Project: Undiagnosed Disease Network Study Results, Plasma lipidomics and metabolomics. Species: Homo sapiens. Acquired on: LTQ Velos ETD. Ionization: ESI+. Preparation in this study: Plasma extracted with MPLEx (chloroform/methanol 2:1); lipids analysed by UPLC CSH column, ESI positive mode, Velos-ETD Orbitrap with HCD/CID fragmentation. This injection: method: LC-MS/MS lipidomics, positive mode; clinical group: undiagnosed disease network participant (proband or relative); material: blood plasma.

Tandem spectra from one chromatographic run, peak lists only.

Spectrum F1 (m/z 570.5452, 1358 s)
[553.292, 4]|[496.493, 11]|[328.356, 18]|[327.332, 3]|[299.234, 43]|[272.330, 100]|[254.259, 26]|[225.165, 51]|[207.183, 5]|[172.205, 3]|[163.150, 3]|[158.127, 4]|[151.175, 4]|[149.070, 6]|[137.069, 4]|[135.016, 14]|[125.083, 3]|[123.025, 6]|[121.071, 3]

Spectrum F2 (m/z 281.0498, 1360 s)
[268.738, 20]|[267.062, 68]|[265.173, 50]|[264.121, 7]|[263.256, 100]|[254.997, 14]|[245.276, 24]|[239.210, 8]|[223.157, 29]|[221.169, 8]|[217.201, 10]|[207.044, 96]|[206.179, 44]|[191.123, 12]|[183.145, 10]|[162.091, 9]|[161.013, 8]|[153.052, 10]|[151.093, 35]|[150.102, 8]|[137.129, 28]|[73.068, 10]

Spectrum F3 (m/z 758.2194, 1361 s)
[503.106, 5]|[475.003, 8]|[429.088, 16]|[415.036, 58]|[400.984, 5]|[359.028, 48]|[355.070, 48]|[344.976, 14]|[341.017, 70]|[326.965, 12]|[299.061, 66]|[285.010, 12]|[281.051, 100]|[266.999, 6]|[239.095, 13]|[225.043, 25]|[223.064, 5]|[221.084, 47]|[207.032, 9]|[167.055, 6]|[149.045, 61]|[147.066, 20]

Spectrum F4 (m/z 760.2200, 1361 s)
[417.035, 51]|[416.037, 21]|[415.037, 35]|[361.025, 33]|[360.029, 21]|[359.028, 35]|[357.067, 29]|[355.069, 33]|[343.015, 44]|[342.018, 31]|[341.018, 51]|[301.059, 36]|[300.061, 23]|[299.061, 64]|[283.048, 48]|[282.051, 41]|[281.051, 100]|[239.095, 20]|[225.043, 36]|[221.084, 54]|[149.045, 81]|[147.065, 29]

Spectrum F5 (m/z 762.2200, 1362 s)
[419.033, 28]|[418.034, 27]|[417.034, 62]|[361.025, 48]|[357.068, 36]|[343.015, 64]|[342.017, 31]|[341.017, 28]|[301.059, 57]|[300.061, 28]|[299.061, 35]|[284.048, 23]|[283.048, 92]|[282.051, 48]|[281.051, 74]|[225.042, 29]|[223.081, 38]|[221.084, 40]|[184.073, 61]|[151.042, 36]|[149.045, 100]|[147.065, 22]

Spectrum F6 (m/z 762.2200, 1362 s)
[745.097, 10]|[638.531, 18]|[507.018, 89]|[505.996, 64]|[505.061, 73]|[504.033, 28]|[503.025, 15]|[432.995, 32]|[432.019, 35]|[430.979, 52]|[430.130, 24]|[429.080, 13]|[357.060, 17]|[342.888, 22]|[301.072, 20]|[300.060, 11]|[298.939, 13]|[284.969, 15]|[283.929, 23]|[282.958, 100]|[281.985, 45]|[281.004, 60]

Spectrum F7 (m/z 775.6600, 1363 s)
[757.659, 15]|[756.660, 3]|[651.523, 4]|[186.000, 8]|[185.007, 24]|[183.994, 100]

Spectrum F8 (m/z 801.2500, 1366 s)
[783.504, 5]|[782.521, 16]|[184.974, 16]|[183.985, 100]

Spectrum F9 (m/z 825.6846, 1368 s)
[807.764, 23]|[796.058, 3]|[766.560, 23]|[765.556, 7]|[184.019, 100]

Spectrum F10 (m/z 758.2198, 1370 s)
[503.109, 5]|[475.003, 8]|[429.088, 17]|[415.036, 56]|[400.984, 4]|[359.028, 44]|[355.070, 47]|[344.976, 14]|[341.017, 73]|[326.966, 13]|[299.061, 62]|[285.009, 12]|[281.051, 100]|[266.999, 7]|[239.095, 13]|[225.043, 27]|[221.084, 48]|[207.032, 10]|[184.073, 21]|[167.055, 7]|[149.045, 58]|[147.065, 19]

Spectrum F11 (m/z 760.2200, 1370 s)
[417.036, 17]|[416.036, 8]|[415.036, 11]|[361.026, 12]|[360.029, 7]|[359.028, 14]|[357.066, 13]|[355.070, 13]|[343.016, 16]|[342.017, 10]|[341.018, 15]|[301.059, 12]|[300.063, 10]|[299.061, 23]|[283.048, 16]|[282.051, 14]|[281.051, 34]|[225.043, 11]|[221.084, 22]|[184.073, 100]|[149.045, 29]|[147.066, 8]

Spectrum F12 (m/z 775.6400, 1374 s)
[185.034, 10]|[184.021, 100]

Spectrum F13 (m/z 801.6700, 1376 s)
[783.581, 12]|[782.567, 7]|[185.974, 4]|[184.989, 17]|[183.984, 100]

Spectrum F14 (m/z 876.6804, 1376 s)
[817.557, 9]|[816.561, 20]|[815.697, 5]|[527.315, 3]|[185.081, 3]|[184.010, 100]

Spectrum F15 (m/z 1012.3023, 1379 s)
[311.098, 6]|[297.082, 4]|[281.052, 5]|[237.079, 100]|[225.042, 4]|[223.064, 16]|[207.069, 4]|[163.060, 9]|[149.045, 3]

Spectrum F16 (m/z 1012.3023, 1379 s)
[994.007, 4]|[963.206, 100]|[962.566, 29]|[740.993, 7]|[681.140, 4]|[519.100, 3]|[503.039, 33]|[445.073, 4]|[429.055, 42]|[415.020, 5]|[371.024, 10]|[355.066, 29]|[340.986, 9]|[311.169, 8]|[299.047, 4]|[297.062, 5]|[281.020, 22]|[267.051, 4]|[237.027, 66]

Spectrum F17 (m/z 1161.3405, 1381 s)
[1144.517, 29]|[1143.869, 79]|[1133.114, 80]|[1127.364, 28]|[1112.753, 65]|[1104.006, 33]|[1077.559, 58]|[1074.858, 59]|[1040.570, 27]|[1016.197, 22]|[915.764, 38]|[811.699, 62]|[802.690, 35]|[758.544, 20]|[503.145, 33]|[499.286, 41]|[431.319, 77]|[429.181, 100]|[373.233, 25]|[370.334, 46]|[355.018, 65]|[341.226, 20]

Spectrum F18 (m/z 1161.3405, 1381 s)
[1143.909, 34]|[1129.800, 10]|[1126.424, 11]|[1115.527, 11]|[1112.270, 100]|[1102.610, 23]|[1101.018, 11]|[1095.208, 12]|[1076.764, 12]|[1045.846, 36]|[998.949, 57]|[929.176, 13]|[902.765, 20]|[898.674, 30]|[841.167, 19]|[827.617, 15]|[826.921, 19]|[812.923, 20]|[694.785, 14]|[504.030, 21]|[446.178, 14]|[429.138, 48]

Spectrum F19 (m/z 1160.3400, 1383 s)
[1142.554, 63]|[1125.058, 24]|[1119.797, 25]|[1111.188, 31]|[1099.549, 29]|[1075.642, 26]|[998.697, 22]|[997.729, 100]|[898.727, 24]|[825.510, 54]|[812.539, 39]|[811.477, 47]|[810.690, 28]|[797.493, 60]|[764.447, 19]|[711.655, 17]|[559.519, 19]|[502.812, 32]|[495.445, 17]|[429.056, 48]|[355.050, 21]|[340.962, 39]

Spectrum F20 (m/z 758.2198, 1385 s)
[475.002, 7]|[429.088, 14]|[415.036, 56]|[400.985, 4]|[359.028, 49]|[355.070, 41]|[344.976, 17]|[341.017, 74]|[326.966, 14]|[299.061, 65]|[285.009, 14]|[281.051, 100]|[266.999, 8]|[239.095, 13]|[225.043, 28]|[223.064, 4]|[221.084, 52]|[207.032, 11]|[184.073, 51]|[167.056, 8]|[149.045, 66]|[147.065, 20]

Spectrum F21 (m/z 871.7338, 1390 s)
[856.415, 7]|[854.544, 19]|[853.768, 41]|[852.474, 12]|[851.863, 23]|[836.532, 7]|[835.740, 28]|[825.649, 12]|[813.491, 100]|[812.452, 88]|[809.770, 7]|[787.612, 38]|[711.837, 7]|[689.746, 16]|[688.537, 72]|[687.606, 11]|[633.269, 7]|[630.493, 6]|[612.567, 7]|[412.223, 10]|[366.314, 6]|[268.138, 28]

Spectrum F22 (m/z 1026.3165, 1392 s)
[978.123, 100]|[977.263, 17]|[756.164, 6]|[238.009, 4]|[236.979, 11]

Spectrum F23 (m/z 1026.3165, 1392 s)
[977.134, 100]|[976.271, 15]|[755.063, 7]|[681.046, 4]|[236.996, 14]

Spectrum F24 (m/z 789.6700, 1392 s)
[771.614, 9]|[770.621, 17]|[186.005, 3]|[185.001, 19]|[184.013, 100]

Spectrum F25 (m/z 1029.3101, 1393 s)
[311.097, 4]|[240.078, 3]|[239.076, 27]|[238.079, 36]|[237.079, 100]|[223.064, 5]|[163.060, 4]

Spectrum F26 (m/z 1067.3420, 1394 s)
[1012.506, 100]|[1011.422, 24]|[957.277, 3]|[956.474, 20]|[955.469, 5]|[814.774, 3]

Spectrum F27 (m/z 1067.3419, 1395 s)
[1048.695, 5]|[1012.171, 19]|[1011.532, 100]|[955.562, 24]

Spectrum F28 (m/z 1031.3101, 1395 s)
[313.094, 5]|[312.098, 3]|[311.097, 4]|[241.074, 4]|[240.077, 16]|[239.075, 53]|[238.079, 45]|[237.079, 100]|[225.059, 5]|[223.064, 8]|[163.061, 8]

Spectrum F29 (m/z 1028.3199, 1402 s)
[311.096, 4]|[281.054, 3]|[239.075, 19]|[238.080, 23]|[237.079, 100]|[223.063, 4]|[163.059, 3]

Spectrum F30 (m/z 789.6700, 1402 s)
[771.617, 17]|[770.666, 4]|[186.028, 7]|[185.017, 25]|[184.012, 100]
